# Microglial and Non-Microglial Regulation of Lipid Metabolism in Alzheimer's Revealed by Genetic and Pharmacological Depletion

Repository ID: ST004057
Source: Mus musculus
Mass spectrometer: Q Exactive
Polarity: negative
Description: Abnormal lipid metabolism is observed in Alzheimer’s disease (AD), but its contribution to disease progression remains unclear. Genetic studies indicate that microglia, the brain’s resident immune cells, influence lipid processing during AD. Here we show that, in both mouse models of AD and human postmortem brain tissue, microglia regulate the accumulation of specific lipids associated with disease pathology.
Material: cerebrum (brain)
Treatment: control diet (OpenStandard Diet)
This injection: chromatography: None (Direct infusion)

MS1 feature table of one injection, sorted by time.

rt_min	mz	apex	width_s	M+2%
1.71	718.401	1.6e4	12	-
1.71	603.249	1.5e4	9	-
1.71	733.461	1.3e4	9	-
1.72	784.985	5.7e4	4	-
1.72	728.376	5.4e4	4	-
1.72	992.921	5.3e4	7	-
1.72	740.008	5.1e4	5	-
1.72	943.538	5.0e4	3	-
1.72	710.468	4.8e4	3	-
1.72	722.468	4.6e4	2	-
1.72	921.847	4.6e4	7	-
1.72	770.950	4.5e4	7	-
1.72	772.526	4.4e4	3	-
1.72	960.933	4.4e4	5	-
1.72	720.857	3.8e4	2	-
1.72	853.843	3.6e4	2	-
1.72	742.385	2.8e4	5	-
1.72	776.940	2.7e4	4	-
1.72	845.607	2.5e4	7	-
1.72	942.925	2.4e4	7	-
1.72	812.443	2.4e4	5	-
1.72	819.535	2.1e4	3	-
1.72	560.379	8.8e3	4	-
1.73	764.521	4.2e4	6	-
1.73	722.338	2.1e4	12	-
1.73	982.862	2.0e4	12	-
1.74	749.529	2.9e4	5	-
1.74	722.512	2.7e4	4	-
1.74	794.947	2.7e4	18	-
1.74	690.385	2.2e4	7	-
1.74	983.810	2.1e4	8	-
1.74	809.611	2.1e4	3	-
1.74	856.507	2.0e4	6	-
1.74	571.350	1.9e4	4	-
1.74	817.500	1.9e4	12	-
1.74	974.551	1.9e4	7	-
1.74	904.946	1.9e4	9	-
1.74	889.558	1.8e4	7	-
1.74	861.231	1.6e4	5	-
1.74	655.309	1.3e4	4	-
1.74	676.370	1.3e4	7	-
1.74	686.517	1.1e4	4	-
1.75	634.323	2.2e4	5	-
1.76	892.928	3.9e4	9	-
1.76	863.608	3.8e4	4	-
1.76	783.476	2.0e4	7	-
1.76	586.322	1.6e4	8	-
1.76	837.580	1.4e4	6	-
1.76	587.502	7.7e3	6	-
1.77	710.970	4.5e4	3	-
1.77	646.360	2.7e4	8	-
1.77	558.291	2.1e4	4	-
1.77	686.855	1.7e4	3	-
1.77	958.918	1.7e4	2	-
1.77	734.415	1.6e4	7	-
1.77	966.849	1.5e4	3	-
1.77	594.961	1.5e4	4	-
1.77	613.278	1.2e4	4	-
1.77	560.270	1.2e4	2	-
1.77	908.922	1.0e4	2	-
1.78	591.377	9.9e3	4	-
1.81	726.541	6.3e4	7	-
1.81	773.530	6.2e4	2	-
1.81	758.531	5.7e4	6	-
1.81	960.933	5.4e4	6	-
1.81	699.494	5.3e4	7	-
1.81	892.615	5.3e4	5	-
1.81	759.477	5.2e4	5	-
1.81	709.368	5.2e4	3	-
1.81	772.526	5.2e4	3	-
1.81	718.464	5.1e4	6	-
1.81	721.335	5.1e4	4	-
1.81	861.547	5.0e4	2	-
1.81	800.542	5.0e4	7	-
1.81	732.479	5.0e4	6	-
1.81	821.544	4.9e4	2	-
1.81	788.972	4.9e4	2	-
1.81	836.575	4.5e4	7	-
1.81	703.402	4.5e4	2	-
1.81	665.438	4.4e4	7	-
1.81	722.468	4.4e4	2	-
1.81	794.545	4.3e4	3	-
1.81	643.381	4.2e4	6	-
1.81	836.941	4.1e4	2	-
1.81	844.604	4.0e4	3	-
1.81	843.591	4.0e4	4	-
1.81	801.403	3.8e4	2	-
1.81	782.495	3.8e4	2	-
1.81	841.498	3.7e4	6	-
1.81	796.510	3.6e4	2	-
1.81	830.590	3.5e4	6	-
1.81	874.605	3.5e4	5	-
1.81	944.540	3.5e4	2	-
1.81	598.359	3.4e4	6	-
1.81	846.526	3.4e4	2	-
1.81	913.528	3.4e4	5	-
1.81	608.283	3.3e4	2	-
1.81	679.358	3.3e4	3	-
1.81	770.426	3.1e4	6	-
1.81	699.476	3.1e4	2	-
1.81	812.578	3.1e4	7	-
1.81	774.999	3.1e4	4	-
1.81	877.623	2.9e4	2	-
1.81	581.513	2.9e4	3	-
1.81	974.828	2.8e4	3	-
1.81	904.946	2.7e4	5	-
1.81	683.499	2.7e4	3	-
1.81	659.548	2.6e4	7	-
1.81	618.329	2.6e4	3	-
1.81	793.499	2.5e4	8	-
1.81	872.635	2.5e4	5	-
1.81	716.521	2.5e4	6	-
1.81	587.318	2.5e4	7	-
1.81	596.469	2.4e4	7	-
1.81	696.465	2.4e4	6	-
1.81	565.517	2.4e4	3	-
1.81	851.525	2.3e4	6	-
1.81	729.012	2.1e4	6	-
1.81	559.471	1.8e4	8	-
1.81	725.937	1.7e4	5	-
1.81	893.535	1.6e4	6	-
1.81	586.322	1.5e4	5	-
1.81	776.506	1.4e4	2	-
1.81	588.410	1.3e4	4	-
1.82	721.500	4.9e4	6	-
1.82	576.952	3.2e4	3	-
1.82	580.270	3.1e4	4	-
1.82	783.476	2.8e4	5	-
1.82	721.962	2.6e4	4	-
1.82	771.978	2.5e4	7	-
1.82	942.805	2.2e4	2	-
1.82	659.945	1.9e4	7	-
1.82	820.948	1.8e4	5	-
1.82	718.401	1.8e4	5	-
1.83	758.469	2.6e4	6	-
1.83	624.278	1.8e4	7	-
1.85	834.566	5.8e4	6	-
1.85	688.480	3.9e4	7	-
1.85	711.475	3.9e4	7	-
1.85	876.585	3.5e4	4	-
1.85	721.461	2.9e4	4	-
1.85	685.515	2.7e4	5	-
1.85	801.545	2.5e4	7	-
1.85	700.525	2.4e4	5	-
1.85	983.811	2.2e4	7	-
1.85	704.959	1.4e4	5	-
1.85	777.361	1.4e4	5	-
1.85	844.944	1.1e4	5	-
1.87	764.522	3.2e4	7	-
1.87	719.398	1.9e4	7	-
1.88	943.538	5.7e4	4	-
1.88	751.503	5.6e4	8	-
1.88	842.588	5.5e4	5	-
1.88	798.535	5.3e4	4	-
1.88	759.978	5.3e4	8	-
1.88	774.496	4.7e4	4	-
1.88	806.528	4.5e4	4	-
1.88	852.572	4.5e4	6	-
1.88	835.487	4.0e4	5	-
1.88	749.530	3.7e4	3	-
1.88	787.566	3.3e4	6	-
1.88	782.432	3.3e4	4	-
1.88	792.542	3.2e4	6	-
1.88	633.331	3.1e4	6	-
1.88	746.468	2.9e4	4	-
1.88	660.387	2.8e4	7	-
1.88	911.559	2.8e4	6	-
1.88	557.309	2.7e4	7	-
1.88	742.537	2.7e4	7	-
1.88	975.780	2.6e4	4	-
1.88	604.324	2.6e4	4	-
1.88	634.323	2.4e4	7	-
1.88	733.413	2.2e4	7	-
1.88	783.499	2.1e4	6	-
1.88	710.372	2.0e4	6	-
1.88	934.939	2.0e4	9	-
1.88	842.503	1.9e4	5	-
1.88	675.940	1.7e4	4	-
1.88	861.943	1.5e4	3	-
1.88	720.516	1.3e4	4	-
1.89	876.621	4.4e4	7	-
1.89	850.521	2.8e4	3	-
1.89	618.329	2.1e4	2	-
1.89	907.530	2.1e4	3	-
1.89	871.532	1.8e4	4	-
1.95	594.961	1.2e4	3	-
1.95	800.542	6.1e4	3	-
1.95	711.475	5.1e4	4	-
1.95	722.970	4.8e4	3	-
1.95	861.547	4.2e4	7	-
1.95	559.951	3.8e4	12	-
1.95	720.857	3.7e4	7	-
1.95	752.006	3.7e4	7	-
1.95	841.499	3.5e4	4	-
1.95	692.940	3.0e4	3	-
1.95	592.947	3.0e4	4	-
1.95	553.278	2.9e4	12	-
1.95	904.945	2.8e4	3	-
1.95	699.476	2.8e4	3	-
1.95	742.536	2.7e4	3	-
